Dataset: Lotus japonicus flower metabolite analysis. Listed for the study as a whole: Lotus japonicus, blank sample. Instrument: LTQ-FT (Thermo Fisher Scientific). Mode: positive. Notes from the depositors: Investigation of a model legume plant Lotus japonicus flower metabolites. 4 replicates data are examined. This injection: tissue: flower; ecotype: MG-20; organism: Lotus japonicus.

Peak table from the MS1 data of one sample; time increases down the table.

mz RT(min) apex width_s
1243.235 34.59 5.4e3 18
1205.361 34.59 5.4e3 17
1217.300 34.61 1.0e4 9
1190.369 34.61 9.9e3 8
611.121 34.61 3.3e3 15
1216.295 34.63 1.2e4 10
1273.277 34.63 1.0e4 10
271.188 34.63 6.8e3 18
1205.260 34.64 1.1e4 12
635.156 34.64 9.6e3 8
595.197 34.64 3.9e3 10
595.111 34.64 3.2e3 4
556.260 34.66 1.6e4 10
622.137 34.66 1.4e4 9
1259.236 34.66 8.3e3 13
1222.283 34.66 6.0e3 13
919.215 34.67 1.4e4 12
1224.292 34.67 8.4e3 11
611.202 34.67 2.8e3 9
612.175 34.69 1.0e4 9
1238.279 34.69 7.7e3 3
633.126 34.69 6.1e3 10
611.132 34.69 3.2e3 4
695.113 34.70 1.3e4 9
628.187 34.72 1.0e4 10
641.171 34.72 8.1e3 8
720.145 34.72 5.5e3 8
984.297 34.74 1.3e4 7
611.129 34.74 2.7e3 8
374.139 34.75 5.7e3 12
284.206 34.77 4.5e3 7
379.100 34.78 5.4e3 9
730.255 34.82 5.9e3 6
252.216 34.82 4.3e3 7
814.276 34.83 4.1e3 8
490.322 34.85 6.3e3 6
791.258 34.85 4.9e3 9
660.343 34.85 4.4e3 6
769.277 34.85 3.8e3 7
652.411 34.89 1.1e4 8
252.086 34.90 2.4e3 10
692.274 34.92 2.8e3 10
1121.998 34.92 2.6e3 5
481.098 34.94 6.4e3 22
625.177 34.94 4.6e3 10
224.185 34.94 3.9e3 6
328.233 34.94 3.5e3 8
252.086 34.95 5.1e3 7
830.271 34.95 4.3e3 4
763.206 34.95 4.1e3 6
508.218 34.97 1.1e4 10
955.247 34.97 5.5e3 9
321.108 34.98 1.1e4 11
391.283 34.98 3.9e3 11
509.179 34.98 3.8e3 5
598.343 35.00 8.5e3 7
670.234 35.00 6.0e3 14
640.223 35.00 5.1e3 12
950.290 35.01 1.6e4 14
933.264 35.01 1.5e4 12
271.187 35.01 3.8e3 8
800.260 35.03 1.8e4 10
250.209 35.03 2.8e3 5
690.316 35.05 4.7e3 6
765.224 35.07 4.1e3 7
588.140 35.08 1.0e4 12
271.187 35.08 6.5e3 15
802.278 35.08 3.8e3 6
565.097 35.08 3.2e3 4
649.107 35.10 7.5e3 11
328.233 35.10 5.1e3 8
1213.257 35.11 7.5e3 7
388.253 35.11 3.4e3 5
249.205 35.13 1.7e4 76
1180.374 35.13 7.8e3 7
433.113 35.13 6.2e3 11
354.175 35.13 4.7e3 10
1176.340 35.13 4.3e3 5
300.201 35.13 4.1e3 9
391.284 35.15 3.9e3 10
1185.327 35.16 1.4e4 7
252.217 35.16 4.9e3 8
1163.345 35.18 2.0e4 8
622.182 35.18 8.9e3 11
896.201 35.19 6.1e3 10
1219.370 35.23 7.0e3 6
637.143 35.23 6.0e3 6
683.150 35.23 5.1e3 9
1138.433 35.24 6.1e3 8
250.209 35.27 3.3e3 8
711.177 35.29 1.2e4 8
1129.339 35.29 4.9e3 11
545.199 35.29 4.6e3 7
1146.365 35.29 3.9e3 6
328.233 35.29 3.6e3 21
314.123 35.33 8.5e3 5
911.281 35.34 3.8e3 5
829.350 35.34 2.7e3 5
284.206 35.36 6.1e3 26
475.218 35.36 4.2e3 6
283.175 35.36 2.9e3 10
497.199 35.37 9.1e3 7
482.259 35.37 6.1e3 9
788.333 35.37 3.9e3 5
834.317 35.39 1.6e4 8
1012.437 35.39 1.1e4 7
314.123 35.39 9.7e3 6
457.206 35.39 5.6e3 8
1026.459 35.39 4.9e3 6
271.188 35.39 4.7e3 20
503.181 35.39 3.9e3 13
967.343 35.41 1.1e4 8
839.273 35.41 8.2e3 6
1063.377 35.41 8.2e3 8
605.154 35.41 6.7e3 10
207.159 35.41 3.1e3 12
543.184 35.42 1.8e4 10
543.172 35.42 3.0e3 8
250.209 35.44 2.9e3 9
295.267 35.46 4.7e3 35
1064.381 35.46 4.1e3 7
864.328 35.47 1.2e4 9
869.282 35.47 7.9e3 8
223.435 35.47 4.3e3 6
344.134 35.51 1.8e4 14
252.217 35.52 5.1e3 8
344.129 35.52 4.1e3 10
742.289 35.52 2.8e3 4
266.232 35.54 1.5e4 75
742.242 35.56 3.8e3 7
284.206 35.56 3.2e3 11
256.175 35.56 2.5e3 9
786.280 35.56 2.5e3 6
825.175 35.57 3.8e3 5
1146.363 35.59 6.5e3 6
763.182 35.59 2.7e3 8
691.155 35.61 9.2e3 12
1105.270 35.61 6.4e3 9
344.228 35.61 4.3e3 31
391.284 35.61 4.1e3 26
760.302 35.62 1.5e4 8
524.307 35.62 4.5e3 8
670.234 35.64 1.6e4 9
675.190 35.64 1.2e4 7
786.338 35.64 8.8e3 9
1129.340 35.64 5.9e3 10
249.207 35.64 5.4e3 8
1017.254 35.66 5.8e3 8
297.096 35.66 5.3e3 7
452.087 35.66 4.4e3 8
565.142 35.66 3.2e3 8
697.171 35.67 6.1e3 8
645.180 35.67 5.3e3 12
327.103 35.67 5.1e3 14
349.089 35.67 4.8e3 14
447.107 35.67 4.2e3 8
266.231 35.69 7.1e3 7
987.245 35.69 5.2e3 7
432.262 35.69 3.2e3 8
640.224 35.70 8.0e3 11
696.438 35.70 6.1e3 6
314.123 35.70 4.2e3 11
319.078 35.70 3.5e3 8
707.126 35.70 3.0e3 7
661.144 35.72 5.4e3 11
284.206 35.72 3.7e3 11
736.317 35.74 7.3e3 13
297.097 35.74 6.4e3 8
514.286 35.74 3.2e3 6
267.236 35.75 4.7e3 9
645.243 35.77 4.2e3 8
568.239 35.78 1.3e4 8
899.281 35.78 9.2e3 8
1059.297 35.82 1.1e4 15
250.209 35.82 2.9e3 11
611.160 35.84 4.3e3 8
703.148 35.87 1.4e4 9
616.354 35.87 7.6e3 8
271.187 35.87 5.9e3 13
224.185 35.87 3.1e3 15
492.244 35.88 9.1e3 10
431.189 35.88 6.6e3 9
426.226 35.88 4.9e3 9
284.206 35.88 4.2e3 11
252.217 35.93 4.7e3 14
758.286 35.95 4.4e3 7
295.267 35.95 3.6e3 9
514.286 35.98 5.5e3 13
249.206 36.00 1.5e4 21
610.185 36.02 2.7e3 5
544.296 36.04 7.8e3 8
284.206 36.04 4.4e3 9
328.233 36.05 4.8e3 29
822.281 36.07 1.0e4 9
595.166 36.09 1.1e4 7
736.318 36.10 4.3e3 6
497.117 36.15 1.9e4 7
271.188 36.15 7.6e3 13
514.086 36.17 1.6e4 8
1027.166 36.17 1.2e4 15
